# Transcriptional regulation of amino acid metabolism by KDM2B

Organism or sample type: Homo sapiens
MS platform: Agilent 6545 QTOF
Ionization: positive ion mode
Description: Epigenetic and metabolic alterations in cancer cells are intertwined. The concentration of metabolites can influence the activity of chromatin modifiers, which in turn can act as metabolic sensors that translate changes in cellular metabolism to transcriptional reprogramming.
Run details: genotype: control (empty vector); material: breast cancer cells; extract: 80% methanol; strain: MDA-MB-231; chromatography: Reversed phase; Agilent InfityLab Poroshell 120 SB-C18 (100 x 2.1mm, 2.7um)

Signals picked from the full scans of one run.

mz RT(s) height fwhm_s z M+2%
257.2102 884 1.1e6 5 - -
243.1945 884 1.0e6 10 - -
219.1950 884 4.1e5 4 1 -
236.2214 884 3.5e5 5 - -
306.1615 884 2.7e5 5 - -
260.1639 885 9.3e5 4 1 -
311.2323 885 4.8e5 4 1 -
191.1791 885 1.8e5 5 - -
255.1945 885 1.8e5 50 - -
153.1271 886 1.8e5 17 - -
197.1896 887 1.8e5 11 - -
90.0553 887 1.8e5 15 - -
271.1316 887 1.1e6 4 1 -
294.2055 887 9.2e5 4 - -
262.2007 887 7.0e5 6 - -
299.2207 887 3.6e5 5 - -
289.0852 887 3.4e5 4 - -
302.2316 887 3.2e5 6 - -
221.1166 887 3.0e5 5 - -
322.2370 887 2.6e5 4 - -
285.2057 888 4.9e5 6 - -
310.2000 888 3.5e5 5 - -
111.1169 888 1.9e5 6 - -
211.1688 889 5.5e5 10 1 -
267.1948 889 4.6e5 8 - -
376.2690 889 4.2e5 9 1 -
359.2415 889 2.3e5 9 - -
320.2425 890 2.5e5 12 - -
272.2572 890 2.1e5 8 - -
335.1953 891 4.7e5 4 1 -
352.2217 891 4.0e5 4 - -
288.1950 891 2.0e5 25 - -
380.2530 891 1.7e5 4 - -
483.1429 892 1.2e6 5 1 -
276.2164 892 5.5e5 4 - -
287.2207 892 5.4e5 5 - -
236.0734 892 5.4e5 91 - -
274.2730 892 2.4e5 18 1 -
259.1896 892 2.4e5 5 - -
273.2054 892 2.3e5 5 - -
142.1588 892 1.7e5 5 - -
324.2156 892 1.7e5 6 - -
297.2412 894 3.3e5 19 1 -
322.2001 894 2.2e5 5 - -
269.2582 894 4.4e5 8 1 -
291.1950 896 2.4e5 6 - -
253.2153 896 1.8e5 24 - -
302.1382 896 1.6e5 3 - -
349.1059 897 1.5e6 4 1 -
354.2837 897 6.0e5 4 1 -
272.2211 898 2.1e5 8 - -
240.2316 899 4.8e5 4 - -
421.1270 899 3.5e5 4 1 -
90.0916 899 1.8e5 8 - -
161.0957 899 1.2e6 5 1 -
274.2730 899 2.2e5 5 - -
277.1792 900 1.4e6 4 1 -
203.1060 900 9.3e5 4 1 -
294.2051 900 8.9e5 4 - -
221.1167 900 6.9e5 5 - -
322.2371 900 3.5e5 4 - -
293.1738 900 2.9e5 6 - -
104.0755 900 2.7e5 5 - -
238.1431 900 2.1e5 4 - -
344.1039 901 1.3e6 4 1 -
239.2109 901 1.2e6 10 - -
372.1345 901 1.4e6 4 1 -
313.2365 901 5.6e5 13 - -
400.1662 901 3.2e5 4 1 -
358.2942 901 2.0e5 22 - -
256.2992 901 1.6e5 4 - -
186.1848 902 1.6e6 5 - -
295.2260 902 3.6e5 22 - -
283.2733 903 3.7e5 3 1 -
90.0553 903 1.8e5 13 - -
302.3041 904 1.2e6 5 1 -
166.9846 904 6.3e5 64 - -
270.2415 904 4.7e5 5 - -
470.2743 904 1.5e6 4 1 -
404.2636 904 4.5e5 6 - -
350.2315 904 2.0e5 7 - -
305.1734 905 8.4e5 7 1 -
322.2002 905 4.4e5 7 1 -
274.2366 905 3.3e5 4 - -
329.1522 905 3.0e5 4 - -
197.1530 905 1.6e5 9 - -
234.1613 906 1.1e6 4 - -
336.1036 906 2.5e5 4 - -
167.0700 906 9.3e5 3 1 -
301.1767 906 9.0e5 4 1 -
365.1403 906 5.4e5 5 1 -
379.1189 906 5.1e5 4 1 -
620.3623 906 4.2e5 4 1 -
310.2362 906 2.9e5 4 - -
363.1466 906 2.6e5 4 - -
366.2627 906 2.1e5 4 - -
104.0755 907 3.0e5 10 - -
485.1224 907 1.8e5 6 - -
315.2521 908 1.9e5 38 - -
345.2258 908 3.7e5 5 - -
